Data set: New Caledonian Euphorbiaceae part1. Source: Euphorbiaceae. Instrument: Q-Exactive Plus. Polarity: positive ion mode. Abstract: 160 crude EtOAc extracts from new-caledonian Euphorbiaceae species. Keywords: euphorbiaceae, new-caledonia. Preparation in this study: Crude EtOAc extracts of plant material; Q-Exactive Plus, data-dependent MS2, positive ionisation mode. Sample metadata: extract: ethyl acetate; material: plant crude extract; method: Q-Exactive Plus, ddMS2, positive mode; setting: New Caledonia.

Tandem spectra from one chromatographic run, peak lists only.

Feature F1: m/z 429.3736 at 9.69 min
       Mass  norm. int.
=======================
    57.0707        0.19
    69.0706        0.05
    71.0862        0.15
    81.0705        0.06
    83.0862        0.03
    85.1018        0.08
    95.0860        0.06
   109.1015        0.04
   149.0963        0.10
   163.1119        0.17
   164.0834        0.05
   165.0913        1.00
   166.0945        0.05
   175.1117        0.06
   177.0913        0.13
   187.1119        0.03
   191.1070        0.13
   205.1227        0.14
   219.1382        0.05

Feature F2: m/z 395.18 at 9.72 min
       Mass  norm. int.
=======================
    57.0708        0.04
    64.0577        0.09
    81.0705        0.04
    95.0861        0.03
    98.0969        1.00
   182.1540        0.17
   311.1174        0.51

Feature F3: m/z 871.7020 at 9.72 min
       Mass  norm. int.
=======================
    95.0858        0.05
   107.0855        0.03
   459.2195        0.13
   460.2243        0.05
   461.2377        0.03
   519.2405        0.04
   532.2462        0.04
   533.2560        1.00
   534.2596        0.23
   592.2672        0.34
   593.2766        0.97
   594.2802        0.22
   871.7024        0.53

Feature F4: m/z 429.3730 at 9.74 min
       Mass  norm. int.
=======================
    57.0705        0.15
    69.0704        0.05
    71.0860        0.15
    81.0704        0.07
    83.0859        0.04
    85.1016        0.07
    95.0858        0.06
   109.1012        0.04
   149.0958        0.10
   163.1114        0.13
   164.0829        0.11
   165.0908        1.00
   166.0943        0.05
   175.1114        0.05
   177.0907        0.11
   187.1112        0.04
   191.1063        0.13
   205.1219        0.14
   219.1373        0.04
   311.2948        0.04

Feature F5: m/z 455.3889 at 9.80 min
       Mass  norm. int.
=======================
    55.0548        0.09
    64.0610        0.13
    64.0645        0.61
    69.0704        0.36
    81.0704        0.40
    83.0860        0.30
    93.0703        0.20
    95.0860        0.84
    97.1018        0.28
   105.0703        0.17
   107.0857        0.48
   109.1016        1.00
   119.0858        0.23
   121.1014        0.70
   123.1171        0.38
   133.1013        0.31
   135.1172        0.40
   137.1325        0.27
   147.1167        0.30
   149.1321        0.31
   161.1328        0.28
   163.1482        0.22
   175.1487        0.18
   177.1643        0.10
   189.1639        0.19
   203.1788        0.10
   217.1959        0.19
   245.2264        0.10

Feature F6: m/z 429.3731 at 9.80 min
       Mass  norm. int.
=======================
    57.0706        0.16
    69.0705        0.04
    71.0862        0.13
    81.0705        0.05
    85.1017        0.08
    95.0859        0.06
   109.1014        0.03
   149.0961        0.10
   163.1117        0.13
   164.0830        0.11
   165.0911        1.00
   166.0945        0.06
   175.1116        0.05
   177.0908        0.12
   191.1068        0.11
   205.1223        0.12
   219.1372        0.04
   311.2951        0.04

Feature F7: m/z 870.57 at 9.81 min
       Mass  norm. int.
=======================
   459.2178        0.17
   460.2252        0.08
   461.2331        0.03
   492.2531        0.04
   519.2395        0.11
   531.2401        0.09
   532.2460        0.05
   533.2555        1.00
   577.2446        0.03
   591.2612        0.03
   592.2687        0.34
   593.2766        0.89

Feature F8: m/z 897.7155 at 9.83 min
       Mass  norm. int.
=======================
    78.9775        0.03
    81.0702        0.12
    95.0858        0.06
   107.0856        0.04
   109.1013        0.04
   135.1166        0.05
   218.0407        0.03
   229.9497        0.04
   294.6877        0.04
   725.1724        0.04
   897.7166        1.00

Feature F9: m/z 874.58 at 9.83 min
       Mass  norm. int.
=======================
   165.0905        0.07
   428.3643        0.03
   459.2181        0.05
   460.2209        0.15
   461.2249        0.14
   462.2330        0.08
   463.2393        0.03
   493.2553        0.04
   520.2394        0.05
   521.2432        0.05
   533.2540        0.31
   534.2574        0.87
   535.2604        0.81
   536.2642        0.15
   592.2640        0.04
   593.2729        0.41
   594.2775        1.00
   595.2811        0.90
   596.2836        0.21

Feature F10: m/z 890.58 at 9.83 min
       Mass  norm. int.
=======================
   476.2137        0.29
   477.2173        0.29
   478.2202        0.18
   486.2420        0.17
   503.2424        0.44
   504.2473        0.71
   505.2516        0.69
   516.2451        0.31
   517.2498        0.31
   522.2638        0.37
   523.2680        0.30
   531.2379        0.38
   532.2419        1.00
   533.2449        0.88
   534.2504        0.20
   549.2472        0.43
   550.2518        0.98
   551.2556        0.93
   552.2613        0.27
   559.2322        0.18
   560.2367        0.55
   561.2405        0.50
   579.2496        0.18
   592.2635        0.52
   593.2649        0.55
   609.2697        0.22
   610.2729        0.67
   611.2766        0.75

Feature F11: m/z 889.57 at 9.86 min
       Mass  norm. int.
=======================
   475.2127        0.19
   476.2157        0.32
   477.2203        0.20
   486.2420        0.17
   503.2450        0.53
   504.2493        0.81
   505.2545        0.23
   515.2451        0.22
   516.2484        0.30
   521.2603        0.25
   522.2633        0.35
   531.2402        0.50
   532.2441        0.96
   533.2477        0.27
   548.2414        0.15
   549.2498        0.64
   550.2543        1.00
   551.2593        0.44
   559.2349        0.33
   560.2386        0.59
   561.2417        0.17
   578.2488        0.15
   591.2615        0.28
   592.2650        0.56
   593.2661        0.19
   609.2708        0.43
   610.2753        0.76
   611.2784        0.28

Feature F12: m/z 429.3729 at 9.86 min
       Mass  norm. int.
=======================
    57.0707        0.17
    69.0706        0.06
    71.0863        0.14
    81.0706        0.06
    83.0860        0.03
    85.1018        0.06
    95.0862        0.06
    97.1018        0.03
   109.1018        0.04
   137.0962        0.03
   149.0965        0.10
   163.1120        0.14
   164.0835        0.08
   165.0914        1.00
   166.0946        0.05
   175.1122        0.05
   177.0912        0.12
   191.1068        0.10
   205.1229        0.12
   219.1386        0.05
   311.2944        0.05
   415.1545        0.04

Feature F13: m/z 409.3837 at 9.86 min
       Mass  norm. int.
=======================
    57.0706        0.12
    67.0550        0.10
    69.0706        0.16
    81.0706        0.66
    83.0861        0.15
    93.0703        0.10
    95.0861        1.00
   105.0704        0.11
   107.0861        0.28
   109.1017        0.53
   119.0858        0.08
   121.1016        0.31
   123.1174        0.26
   133.1014        0.12
   135.1171        0.19
   137.1328        0.98
   147.1171        0.10
   149.1327        0.16
   161.1325        0.09
   163.1490        0.13
   175.1478        0.14
   177.1647        0.18
   187.1481        0.04
   189.1640        0.11
   191.1801        0.07
   203.1795        0.14
   205.1590        0.07
   229.1959        0.05

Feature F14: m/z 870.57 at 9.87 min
       Mass  norm. int.
=======================
   459.2183        0.19
   460.2250        0.08
   461.2334        0.04
   492.2530        0.04
   519.2395        0.10
   520.2447        0.03
   531.2402        0.08
   532.2465        0.05
   533.2557        1.00
   577.2453        0.03
   591.2607        0.04
   592.2688        0.35
   593.2767        0.92

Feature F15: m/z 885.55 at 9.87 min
       Mass  norm. int.
=======================
    69.0706        0.06
   475.2104        0.13
   476.2139        0.04
   477.2239        0.05
   487.2125        0.04
   491.2025        0.05
   501.2311        0.18
   502.2421        0.07
   503.2460        0.61
   519.2449        0.08
   521.2596        0.12
   529.2246        0.05
   530.2289        0.03
   531.2427        0.04
   533.2148        0.04
   534.2263        0.08
   535.2251        0.05
   546.2264        0.07
   547.2349        1.00
   548.2411        0.16
   549.2507        0.19
   575.2282        0.05
   579.2629        0.20
   589.2421        0.03
   606.2443        0.05
   607.2560        0.35
   608.2646        0.09

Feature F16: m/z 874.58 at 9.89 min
       Mass  norm. int.
=======================
   459.2173        0.04
   460.2213        0.13
   461.2262        0.16
   462.2331        0.08
   493.2529        0.04
   520.2420        0.04
   521.2446        0.06
   533.2545        0.30
   534.2579        0.85
   535.2610        0.83
   536.2639        0.16
   562.2498        0.03
   592.2674        0.06
   593.2734        0.40
   594.2778        1.00
   595.2816        0.92
   596.2842        0.21

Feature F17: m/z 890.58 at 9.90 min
       Mass  norm. int.
=======================
   476.2135        0.29
   477.2182        0.29
   478.2279        0.24
   503.2439        0.37
   504.2479        0.81
   505.2515        0.64
   506.2568        0.17
   516.2477        0.33
   517.2513        0.33
   522.2612        0.44
   523.2648        0.37
   531.2392        0.32
   532.2426        0.85
   533.2454        0.85
   534.2513        0.18
   549.2462        0.38
   550.2523        1.00
   551.2568        0.93
   552.2614        0.34
   559.2341        0.17
   560.2366        0.49
   561.2404        0.44
   592.2631        0.47
   593.2664        0.56
   609.2700        0.21
   610.2739        0.69
   611.2769        0.75
   612.2797        0.18

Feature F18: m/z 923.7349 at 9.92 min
       Mass  norm. int.
=======================
    74.9257        0.02
   138.8702        0.02
   177.9896        0.02
   211.9491        0.02
   215.0775        0.02
   227.8038        0.02
   309.0383        0.02
   501.2293        0.11
   502.2367        0.02
   531.2369        0.03
   536.7738        0.02
   708.1620        0.02
   722.5150        0.02
   923.7358        1.00

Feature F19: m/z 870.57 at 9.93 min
       Mass  norm. int.
=======================
   459.2188        0.18
   460.2256        0.08
   461.2340        0.04
   492.2534        0.04
   519.2399        0.10
   531.2407        0.08
   532.2467        0.05
   533.2563        1.00
   577.2463        0.03
   591.2614        0.04
   592.2695        0.35
   593.2774        0.93

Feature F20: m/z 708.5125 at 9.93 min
       Mass  norm. int.
=======================
    57.0708        0.06
   383.1420        0.11
   439.2046        0.49
   440.2077        0.10
   495.2673        1.00
   496.2707        0.23
   497.2731        0.03
   551.3303        0.13
   552.3327        0.03

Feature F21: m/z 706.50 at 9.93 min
       Mass  norm. int.
=======================
    57.0707        0.05
   383.1415        0.13
   439.2045        0.51
   440.2093        0.04
   495.2673        1.00
   496.2714        0.10
   551.3302        0.11

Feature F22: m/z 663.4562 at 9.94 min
       Mass  norm. int.
=======================
    57.0707        0.13
   327.0777        0.10
   383.1411        0.45
   384.1444        0.04
   439.2037        1.00
   440.2072        0.10
   463.3548        0.13
   495.2664        0.94
   496.2701        0.10
   551.3287        0.03

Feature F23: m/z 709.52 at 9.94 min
       Mass  norm. int.
=======================
    57.0706        0.07
   383.1401        0.16
   384.1434        0.04
   439.2030        0.58
   440.2064        0.24
   495.2655        1.00
   496.2690        0.55
   497.2723        0.06
   551.3280        0.11
   552.3314        0.08

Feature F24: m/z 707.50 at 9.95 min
       Mass  norm. int.
=======================
    57.0705        0.06
   383.1398        0.14
   439.2025        0.52
   440.2060        0.12
   495.2651        1.00
   496.2684        0.26
   551.3278        0.10
   552.3300        0.03

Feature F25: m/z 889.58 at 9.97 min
       Mass  norm. int.
=======================
   475.2098        0.18
   476.2142        0.30
   477.2203        0.20
   478.2268        0.16
   486.2397        0.18
   503.2437        0.54
   504.2479        0.82
   505.2537        0.23
   515.2442        0.20
   516.2477        0.36
   521.2594        0.21
   522.2639        0.32
   531.2395        0.55
   532.2426        0.90
   533.2465        0.28
   548.2410        0.14
   549.2481        0.61
   550.2530        1.00
   551.2577        0.44
   559.2340        0.29
   560.2372        0.54
   561.2413        0.14
   591.2603        0.25
   592.2638        0.59
   593.2648        0.19
   609.2694        0.43
   610.2739        0.76
   611.2769        0.25

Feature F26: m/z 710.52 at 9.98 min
       Mass  norm. int.
=======================
    57.0706        0.07
   383.1403        0.09
   384.1440        0.10
   439.2030        0.30
   440.2065        0.46
   441.2098        0.10
   495.2658        0.45
   496.2693        1.00
   497.2722        0.26
   551.3276        0.04
   552.3314        0.14
   553.3314        0.05

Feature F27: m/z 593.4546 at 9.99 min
       Mass  norm. int.
=======================
    81.0703        0.03
    95.0860        0.01
   109.1012        0.02
   310.3118        0.04
   327.1575        0.04
   459.2170        0.01
   460.2268        0.06
   461.2313        0.03
   505.2245        0.01
   533.2552        0.33
   533.3318        0.02
   534.2607        0.10
   593.4549        1.00

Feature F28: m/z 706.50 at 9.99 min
       Mass  norm. int.
=======================
    57.0707        0.06
   383.1411        0.12
   439.2040        0.52
   440.2072        0.06
   495.2665        1.00
   496.2716        0.12
   551.3280        0.11

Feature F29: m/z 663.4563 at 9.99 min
       Mass  norm. int.
=======================
    57.0707        0.15
   327.0775        0.09
   383.1410        0.45
   397.1306        0.04
   439.2039        1.00
   440.2074        0.08
   463.3564        0.05
   495.2666        0.94
   496.2695        0.10
   663.4561        0.05

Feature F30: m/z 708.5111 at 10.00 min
       Mass  norm. int.
=======================
    57.0706        0.08
   383.1405        0.15
   384.1437        0.05
   439.2032        0.59
   440.2065        0.26
   495.2655        1.00
   496.2689        0.52
   497.2718        0.08
   551.3285        0.12
   552.3311        0.09
